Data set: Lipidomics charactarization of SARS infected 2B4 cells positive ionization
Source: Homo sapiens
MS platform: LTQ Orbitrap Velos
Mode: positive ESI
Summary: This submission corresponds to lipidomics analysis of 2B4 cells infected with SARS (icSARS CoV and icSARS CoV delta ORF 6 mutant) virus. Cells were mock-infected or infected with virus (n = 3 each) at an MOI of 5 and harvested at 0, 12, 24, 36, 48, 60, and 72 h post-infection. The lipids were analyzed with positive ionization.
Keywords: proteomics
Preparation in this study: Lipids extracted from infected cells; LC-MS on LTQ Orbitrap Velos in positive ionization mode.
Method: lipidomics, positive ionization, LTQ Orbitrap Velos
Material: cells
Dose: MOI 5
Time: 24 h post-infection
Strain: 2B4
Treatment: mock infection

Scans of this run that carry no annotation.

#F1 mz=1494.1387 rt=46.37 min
#Peak m/z  INTENSITY
760.615  10000
734.624  8501
774.673  1396
748.620  1344
761.642  1290
733.635  1022
943.682  775
1435.255  687
762.648  566
917.776  468

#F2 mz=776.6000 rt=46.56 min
#Peak m/z  INTENSITY
184.007  10000
390.261  2869
185.019  2432
392.288  1125
387.283  1105
185.994  931
758.571  795
385.280  381
418.316  310
635.568  238

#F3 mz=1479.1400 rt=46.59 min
#Peak m/z  INTENSITY
760.640  10000
761.633  9736
718.621  8726
719.622  8354
744.625  2644
745.646  2534
735.628  2529
734.618  2402
774.624  1776
732.649  1584

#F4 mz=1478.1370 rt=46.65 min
#Peak m/z  INTENSITY
760.630  10000
718.609  9502
744.610  2651
734.604  2108
732.632  1703
774.644  1611
943.673  924
1419.234  869
758.654  470
901.697  411

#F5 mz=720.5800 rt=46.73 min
#Peak m/z  INTENSITY
184.015  10000
185.004  2133
579.566  1368
186.017  826
480.332  343
479.332  318
578.570  202
478.354  157
280.338  144
482.369  131

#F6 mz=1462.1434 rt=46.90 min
#Peak m/z  INTENSITY
718.605  10000
744.637  9800
758.699  1506
732.642  1271
927.786  784
1403.164  639
901.694  634
745.701  213
719.403  154
478.460  139

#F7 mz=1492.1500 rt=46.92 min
#Peak m/z  INTENSITY
774.614  10000
718.600  8003
748.634  3293
744.614  2939
732.586  2571
760.623  2080
746.638  1818
747.657  1582
745.605  1194
788.654  1163

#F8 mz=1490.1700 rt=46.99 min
#Peak m/z  INTENSITY
746.639  10000
744.645  7607
745.650  7324
760.661  1627
758.640  1302
759.628  979
1431.206  873
929.810  680
927.650  666
772.642  579

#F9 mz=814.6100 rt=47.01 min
#Peak m/z  INTENSITY
184.009  10000
629.583  3027
185.002  2217
186.022  635
755.599  501
771.575  251
673.565  240
628.864  149
525.504  138

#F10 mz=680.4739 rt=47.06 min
#Peak m/z  INTENSITY
624.444  10000
662.593  2268
663.570  1716
623.426  1677
324.337  794
568.376  719
535.574  645
184.048  482
557.590  452
495.521  363

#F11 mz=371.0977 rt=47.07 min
#Peak m/z  INTENSITY
285.007  10000
355.067  3774
91.057  1335
268.977  771
266.997  473
299.060  407
281.049  323
149.044  298
339.036  254

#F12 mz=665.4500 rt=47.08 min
#Peak m/z  INTENSITY
497.268  10000
496.265  6714
553.330  6001
552.328  2959
609.392  1560
440.203  1412
441.205  1234
495.262  1129
439.201  392
608.390  268

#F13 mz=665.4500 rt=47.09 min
#Peak m/z  INTENSITY
609.434  10000
608.535  2612
553.394  1248
552.416  572
610.177  469
607.636  143

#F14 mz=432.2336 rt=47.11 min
#Peak m/z  INTENSITY
415.286  10000
322.875  3345
320.946  3210
414.203  1852
344.068  1588
343.112  811
413.496  717
321.948  583
397.321  552
233.254  515

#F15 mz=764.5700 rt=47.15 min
#Peak m/z  INTENSITY
378.289  10000
387.309  4128
623.572  1805
746.689  1622
404.303  869
184.067  822
406.396  522
392.291  287
185.060  252
186.119  241

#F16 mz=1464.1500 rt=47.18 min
#Peak m/z  INTENSITY
746.660  10000
718.606  6191
719.613  3679
745.646  3416
744.638  2484
720.674  2388
760.646  1365
732.625  1077
901.682  666
1405.281  634

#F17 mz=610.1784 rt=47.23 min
#Peak m/z  INTENSITY
355.067  10000
285.008  4924
221.083  2891
299.060  2440
149.044  1689
239.093  1578
281.049  1528
497.268  1372
400.982  1168
418.992  832

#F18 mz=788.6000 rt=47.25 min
#Peak m/z  INTENSITY
184.000  10000
185.011  2084
603.562  1603
185.999  616
729.574  253
745.614  150
647.604  109

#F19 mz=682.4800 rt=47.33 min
#Peak m/z  INTENSITY
502.469  10000
264.200  9263
536.611  7192
673.818  5195
664.648  3950
558.596  3481
520.618  3052
266.219  2661
548.215  2554
665.733  2200

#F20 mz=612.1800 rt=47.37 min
#Peak m/z  INTENSITY
357.065  10000
355.067  6265
356.068  3960
285.007  3518
221.083  2969
287.005  2671
299.059  1866
149.044  1747
301.057  1614
239.093  1600

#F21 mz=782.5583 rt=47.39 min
#Peak m/z  INTENSITY
627.546  10000
723.509  4399
184.013  3821
641.571  1704
599.516  795
628.234  558
724.249  185
341.281  169

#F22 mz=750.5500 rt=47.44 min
#Peak m/z  INTENSITY
364.232  10000
390.276  8433
392.311  6108
387.304  4961
732.594  3540
361.240  2250
359.233  1608
184.026  1589
609.589  1464
185.023  629

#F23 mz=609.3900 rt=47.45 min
#Peak m/z  INTENSITY
497.268  10000
496.265  4832
441.206  2280
440.203  2177
553.331  1790
495.260  537
439.201  413
552.328  317
384.140  277
551.305  194

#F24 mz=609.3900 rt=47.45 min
#Peak m/z  INTENSITY
553.341  10000
355.056  3550
552.400  2490
497.306  844
496.302  463
554.057  440
371.086  194
281.028  188
577.109  184
551.364  152

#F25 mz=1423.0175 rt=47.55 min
#Peak m/z  INTENSITY
901.708  10000
718.662  9810
705.693  4619
734.277  4570
903.606  3850
732.761  3645
706.656  2734
704.720  2417
720.536  2372
1364.089  2152

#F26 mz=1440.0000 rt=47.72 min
#Peak m/z  INTENSITY
720.615  10000
721.626  2603
734.715  1584
719.628  1329
722.617  976
903.751  735
1381.165  536
718.654  505
735.733  370
805.757  207

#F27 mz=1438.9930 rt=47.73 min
#Peak m/z  INTENSITY
720.633  10000
721.636  9219
719.608  5903
718.615  4871
733.683  1576
734.746  1371
732.781  1263
735.670  1026
1380.177  960
746.731  771

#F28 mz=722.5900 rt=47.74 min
#Peak m/z  INTENSITY
184.072  10000
185.075  2556
186.076  1218
124.999  113
495.258  105

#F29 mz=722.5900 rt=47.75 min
#Peak m/z  INTENSITY
184.020  10000
663.473  3325
185.017  2993
186.011  1381
364.216  471
607.409  239
359.233  178
679.550  135
705.531  105
704.553  103

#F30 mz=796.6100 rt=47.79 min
#Peak m/z  INTENSITY
184.014  10000
184.982  1401
655.618  1250
737.532  754
527.353  508
736.569  342
185.991  338
528.341  253
796.606  235
526.327  231

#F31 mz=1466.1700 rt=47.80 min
#Peak m/z  INTENSITY
746.655  10000
720.643  8770
747.649  1809
760.658  1754
734.655  1451
719.686  1008
748.701  975
903.717  844
929.745  817
721.604  792

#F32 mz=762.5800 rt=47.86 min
#Peak m/z  INTENSITY
184.042  10000
185.043  2849
186.067  1086
577.540  255
378.274  196

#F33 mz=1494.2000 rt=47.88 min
#Peak m/z  INTENSITY
747.662  10000
748.646  6050
746.677  5967
760.652  2078
720.638  1537
761.662  1519
774.656  1464
734.630  1381
1435.230  1046
762.683  914

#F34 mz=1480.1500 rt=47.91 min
#Peak m/z  INTENSITY
720.623  10000
760.570  7559
746.632  4255
734.618  3376
774.633  1469
719.733  1158
943.674  1144
748.641  857
1421.089  839
761.604  815

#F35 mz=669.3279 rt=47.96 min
#Peak m/z  INTENSITY
652.223  10000
295.248  8018
339.959  2341
613.447  1544
277.254  818
612.485  416
557.425  159
544.601  105
545.550  104
611.418  102

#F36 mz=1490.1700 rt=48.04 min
#Peak m/z  INTENSITY
746.638  10000
744.614  6035
772.626  1715
760.745  1346
758.674  1293
770.646  948
720.613  881
718.604  853
927.707  820
1431.246  648

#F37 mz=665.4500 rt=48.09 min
#Peak m/z  INTENSITY
497.268  10000
496.265  7344
553.331  5747
552.328  2529
440.203  1372
441.206  1283
609.392  1238
495.262  1229
439.200  373
608.390  215

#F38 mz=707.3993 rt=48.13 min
#Peak m/z  INTENSITY
351.324  10000
184.004  9048
690.391  6392
321.981  3135
333.326  2771
185.007  1234
689.727  1160
566.544  565
583.526  329
561.605  165

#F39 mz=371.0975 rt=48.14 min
#Peak m/z  INTENSITY
285.007  10000
355.067  3718
91.057  1427
268.977  776
266.997  571
339.324  481
299.060  431
281.049  356
149.043  262
339.036  219

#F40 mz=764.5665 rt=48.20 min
#Peak m/z  INTENSITY
102.127  10000
184.072  4858
185.075  1156
186.076  977
387.286  624
280.299  213
378.274  202
187.081  196
437.262  131
470.690  127

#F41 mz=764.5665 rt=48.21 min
#Peak m/z  INTENSITY
378.298  10000
623.555  5220
387.287  4390
184.039  3086
746.588  1796
406.369  1562
404.301  1152
392.291  1059
185.102  975
186.045  817

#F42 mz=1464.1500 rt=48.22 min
#Peak m/z  INTENSITY
746.617  10000
718.602  5581
720.616  5430
744.627  3364
732.618  1195
760.623  1186
1405.195  762
734.605  643
901.724  630
758.607  625

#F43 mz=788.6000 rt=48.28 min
#Peak m/z  INTENSITY
184.014  10000
603.586  2788
184.992  1852
186.014  526
729.539  187
647.551  161
745.613  102

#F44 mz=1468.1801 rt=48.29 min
#Peak m/z  INTENSITY
747.661  10000
721.619  9048
748.629  6680
720.626  5630
722.648  5229
746.657  4973
761.667  2109
1409.214  1633
762.684  1270
734.716  1216

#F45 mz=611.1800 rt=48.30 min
#Peak m/z  INTENSITY
356.068  10000
355.067  7114
285.008  5791
286.008  4260
221.083  3630
149.044  2603
299.060  2299
239.093  2112
300.060  2102
222.083  1729

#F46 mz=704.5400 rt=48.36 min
#Peak m/z  INTENSITY
184.072  10000
340.290  4148
341.293  2712
339.287  2344
185.076  928
365.262  703
364.258  521
267.285  466
366.264  438
266.282  435

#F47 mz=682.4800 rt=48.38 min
#Peak m/z  INTENSITY
562.528  10000
584.507  8262
502.499  7227
264.218  5400
664.648  4714
626.350  3906
665.546  3560
442.299  2996
673.673  2866
520.627  2003

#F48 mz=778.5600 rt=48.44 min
#Peak m/z  INTENSITY
637.606  10000
390.304  6328
393.310  6245
392.321  6099
760.633  3857
394.307  3369
364.296  2717
389.344  2316
386.300  2296
418.341  2266

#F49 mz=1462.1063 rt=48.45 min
#Peak m/z  INTENSITY
744.664  10000
718.650  9668
746.784  3115
716.665  2239
732.714  2225
720.649  2194
758.735  1455
1403.158  941
742.669  908
927.768  721

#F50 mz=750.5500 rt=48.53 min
#Peak m/z  INTENSITY
364.261  10000
390.283  7603
392.298  5420
387.303  4875
732.579  3398
707.536  1929
361.287  1815
609.578  1387
359.256  1328
184.040  1284

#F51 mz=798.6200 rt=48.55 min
#Peak m/z  INTENSITY
184.013  10000
185.004  1787
755.542  1659
657.589  546
185.982  448
739.545  319
664.480  178
675.567  171
738.589  127
511.410  121

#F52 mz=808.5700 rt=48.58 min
#Peak m/z  INTENSITY
184.049  10000
667.646  5234
749.576  4167
625.606  1020
653.628  475
184.983  439
750.598  215
639.571  197
623.555  193
748.599  186

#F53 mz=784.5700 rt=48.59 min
#Peak m/z  INTENSITY
184.026  10000
725.548  1802
724.536  1003
643.590  703
629.589  635
184.985  359
601.566  201
599.595  180
600.550  147

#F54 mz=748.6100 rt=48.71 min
#Peak m/z  INTENSITY
184.039  10000
185.030  2554
364.279  1631
186.039  935
385.262  539
730.592  338

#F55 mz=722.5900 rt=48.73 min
#Peak m/z  INTENSITY
184.072  10000
185.075  2646
186.076  1102
124.999  443
104.106  106

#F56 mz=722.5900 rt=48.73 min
#Peak m/z  INTENSITY
184.024  10000
185.012  3052
663.491  1802
186.021  1285
364.241  877
359.261  266
704.606  192
705.562  153
607.372  118

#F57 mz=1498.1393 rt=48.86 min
#Peak m/z  INTENSITY
1498.140  10000
749.778  2773
763.662  2443
792.784  2335
796.536  1963
732.584  1949
780.700  1927
776.729  1824
760.515  1821
766.694  1804

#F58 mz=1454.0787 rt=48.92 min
#Peak m/z  INTENSITY
720.620  10000
734.639  7510
721.698  2556
748.700  2107
747.739  1646
733.694  1150
722.658  1100
735.627  982
1395.127  898
746.872  792

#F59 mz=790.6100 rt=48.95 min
#Peak m/z  INTENSITY
605.607  10000
184.032  7153
649.569  1877
185.033  1755
406.314  882
747.556  652
186.038  589
731.601  342
385.263  235
635.564  166

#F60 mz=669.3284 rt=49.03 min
#Peak m/z  INTENSITY
652.317  10000
295.262  9604
613.449  8237
339.969  2832
651.578  2024
277.332  887
557.425  810
311.309  157
181.117  146
649.905  119

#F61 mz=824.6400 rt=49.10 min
#Peak m/z  INTENSITY
184.010  10000
185.001  2065
807.381  1335
185.995  566
639.584  303
683.635  293
625.541  224
765.614  172
511.438  136
510.536  100

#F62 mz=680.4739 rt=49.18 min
#Peak m/z  INTENSITY
624.390  10000
662.457  5161
663.471  2040
539.629  1989
623.449  1016
184.117  947
568.419  837
495.462  536
608.386  477
557.683  473

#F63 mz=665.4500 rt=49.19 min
#Peak m/z  INTENSITY
497.268  10000
496.265  7578
440.203  4883
441.206  4031
553.330  1646
495.263  1520
439.200  1340
384.141  986
552.329  661
385.144  619

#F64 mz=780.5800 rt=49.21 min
#Peak m/z  INTENSITY
393.304  10000
392.322  7031
394.276  5073
388.315  4219
762.637  3271
639.619  3196
389.312  2852
387.312  2322
419.338  1003
184.046  821

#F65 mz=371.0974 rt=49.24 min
#Peak m/z  INTENSITY
285.007  10000
91.057  1801
355.067  1342
299.059  851
268.976  790
339.322  784
266.997  634
149.044  432
281.049  392
340.325  201

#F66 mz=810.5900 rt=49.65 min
#Peak m/z  INTENSITY
751.585  10000
184.025  3110
627.582  1753
752.591  568
625.553  239
750.742  231
184.906  137
628.587  115
605.688  112

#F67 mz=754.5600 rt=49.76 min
#Peak m/z  INTENSITY
613.579  10000
393.295  8408
392.316  5674
394.302  4795
736.581  2761
362.281  2180
363.287  1396
361.278  1307
390.310  605
418.313  564

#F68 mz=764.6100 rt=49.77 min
#Peak m/z  INTENSITY
184.072  10000
185.075  2412
186.076  1018
124.999  172

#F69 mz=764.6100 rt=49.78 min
#Peak m/z  INTENSITY
184.006  10000
184.990  2698
185.999  1023
623.547  367
378.240  318
387.274  140
746.565  134
526.369  103

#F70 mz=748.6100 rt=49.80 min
#Peak m/z  INTENSITY
184.015  10000
364.213  3066
184.989  2239
385.248  1193
185.992  839
730.531  597
607.649  335
390.258  281
705.524  136
364.873  122

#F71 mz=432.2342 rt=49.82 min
#Peak m/z  INTENSITY
415.223  10000
320.910  6528
322.915  3911
414.092  3489
344.081  1814
318.882  1337
321.888  1250
343.006  668
312.292  612
376.326  558

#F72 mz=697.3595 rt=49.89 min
#Peak m/z  INTENSITY
323.284  10000
680.310  8774
339.989  2377
305.271  1727
641.494  222
679.064  220
209.199  137

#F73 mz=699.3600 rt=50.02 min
#Peak m/z  INTENSITY
682.344  10000
323.300  6289
325.321  2910
324.329  2651
681.659  1508
342.046  1194
305.278  1075
340.041  826
307.322  632
341.087  617

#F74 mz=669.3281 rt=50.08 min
#Peak m/z  INTENSITY
652.323  10000
295.228  9604
651.689  4749
339.769  4431
613.431  4138
612.457  1364
277.277  856
650.767  638
313.267  611
387.265  584

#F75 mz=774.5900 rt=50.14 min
#Peak m/z  INTENSITY
184.015  10000
731.518  3447
633.569  2274
390.255  1115
184.971  967
385.246  356
651.564  312
185.983  303
632.596  215
756.562  193

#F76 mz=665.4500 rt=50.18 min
#Peak m/z  INTENSITY
609.392  10000
553.331  9326
552.328  4272
665.454  3489
608.389  2157
497.268  988
496.265  624
551.324  395
495.262  129

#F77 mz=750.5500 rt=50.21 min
#Peak m/z  INTENSITY
364.233  10000
390.249  7158
392.276  5415
387.266  4290
732.551  3403
707.527  2583
361.230  1772
609.553  1432
359.247  1371
184.001  461

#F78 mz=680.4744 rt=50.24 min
#Peak m/z  INTENSITY
624.453  10000
311.329  6274
662.498  3938
663.566  3320
623.528  1842
568.425  1422
184.151  1012
323.344  990
537.467  947
539.754  694

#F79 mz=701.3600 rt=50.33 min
#Peak m/z  INTENSITY
684.222  10000
325.306  4443
324.320  3130
323.316  1704
364.265  1567
184.036  1323
341.993  1212
365.310  1190
307.370  1048
645.526  925

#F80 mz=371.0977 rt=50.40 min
#Peak m/z  INTENSITY
285.007  10000
355.067  2001
91.057  1653
268.976  1018
339.323  634
266.997  568
299.059  538
281.050  447
149.044  381
311.292  247

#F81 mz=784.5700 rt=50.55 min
#Peak m/z  INTENSITY
184.028  10000
725.554  4812
643.588  2954
724.591  859
601.563  814
629.664  626
185.093  390
741.597  222
726.484  164
599.597  160

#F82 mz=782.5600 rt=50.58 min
#Peak m/z  INTENSITY
641.613  10000
184.015  7822
723.519  7393
627.533  1763
599.499  1157
640.605  1083
639.588  677
613.550  289
722.644  177
496.417  175

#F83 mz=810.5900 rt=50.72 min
#Peak m/z  INTENSITY
751.568  10000
184.036  8315
627.565  1827
655.629  1024
750.613  579
625.583  531
752.478  328
185.013  305
669.616  264
526.379  161

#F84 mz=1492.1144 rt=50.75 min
#Peak m/z  INTENSITY
746.629  10000
760.668  7212
732.545  6646
605.589  3291
774.736  1289
788.643  1272
786.690  1163
758.614  1103
772.753  1066
747.635  1046

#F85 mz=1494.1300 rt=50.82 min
#Peak m/z  INTENSITY
734.621  10000
760.609  9531
762.643  5801
788.742  4429
706.646  3916
732.645  3884
748.670  3845
774.747  2522
746.710  2295
733.572  2170

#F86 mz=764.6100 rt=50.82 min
#Peak m/z  INTENSITY
184.072  10000
185.076  2341
186.076  1036
124.999  220

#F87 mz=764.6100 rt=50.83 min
#Peak m/z  INTENSITY
183.990  10000
184.985  2886
185.978  1231
623.530  1136
378.255  882
387.245  357
746.537  191
404.213  161
579.620  145
721.531  123

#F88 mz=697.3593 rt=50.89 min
#Peak m/z  INTENSITY
323.319  10000
680.282  8276
340.016  2202
305.304  1897

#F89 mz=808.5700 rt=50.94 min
#Peak m/z  INTENSITY
183.993  10000
749.543  3372
667.583  1328
625.528  705
628.626  580
639.564  569
653.588  321
790.696  315
646.678  296
748.609  259

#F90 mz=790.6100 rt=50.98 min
#Peak m/z  INTENSITY
184.043  10000
605.602  2257
185.032  2205
186.034  743
649.533  527
406.366  318
747.599  164
525.442  133
731.499  112
385.380  101

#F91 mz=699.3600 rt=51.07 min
#Peak m/z  INTENSITY
682.273  10000
323.308  7363
325.304  3044
324.367  2922
341.974  1616
340.047  1255
305.311  905
306.319  898
341.049  594
680.970  294

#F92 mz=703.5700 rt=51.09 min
#Peak m/z  INTENSITY
184.002  10000
364.240  6616
365.255  6294
685.583  3577
340.283  1862
339.279  1594
647.511  513
393.289  351
392.280  300
391.268  280

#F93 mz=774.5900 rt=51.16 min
#Peak m/z  INTENSITY
184.022  10000
633.602  1711
731.551  1281
390.259  1038
184.959  956
385.258  291
605.673  242
632.612  210
756.588  183
185.966  178

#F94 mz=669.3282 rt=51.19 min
#Peak m/z  INTENSITY
652.325  10000
295.231  9766
613.423  5889
651.648  4878
339.952  2957
650.897  942
277.213  913
612.447  707
595.434  548
311.337  477

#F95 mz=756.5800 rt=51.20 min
#Peak m/z  INTENSITY
184.072  10000
364.290  4275
365.292  2568
363.286  2415
393.293  916
392.290  571
394.296  561
295.316  492
95.085  475
146.981  472

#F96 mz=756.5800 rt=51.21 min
#Peak m/z  INTENSITY
393.287  10000
392.280  6255
394.292  5557
364.273  3435
738.629  3164
365.271  2642
615.576  2418
363.275  1614
697.506  1263
184.018  751

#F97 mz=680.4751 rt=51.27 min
#Peak m/z  INTENSITY
624.416  10000
662.556  5132
663.458  2429
623.469  2035
184.137  1197
311.230  991
567.351  435
601.369  407
645.325  374
518.601  369

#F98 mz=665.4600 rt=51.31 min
#Peak m/z  INTENSITY
497.268  10000
553.331  7231
496.265  6621
609.392  3215
552.327  3086
440.203  2056
441.206  1913
495.262  1482
439.200  685
665.452  610

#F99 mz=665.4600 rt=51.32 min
#Peak m/z  INTENSITY
609.425  10000
608.487  2260
553.387  1272
552.373  544
610.150  468
607.623  138

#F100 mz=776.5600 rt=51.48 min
#Peak m/z  INTENSITY
392.263  10000
385.264  3616
184.012  2761
758.569  1703
733.553  1287
390.289  950
591.580  727
635.588  637
387.287  376
393.023  360
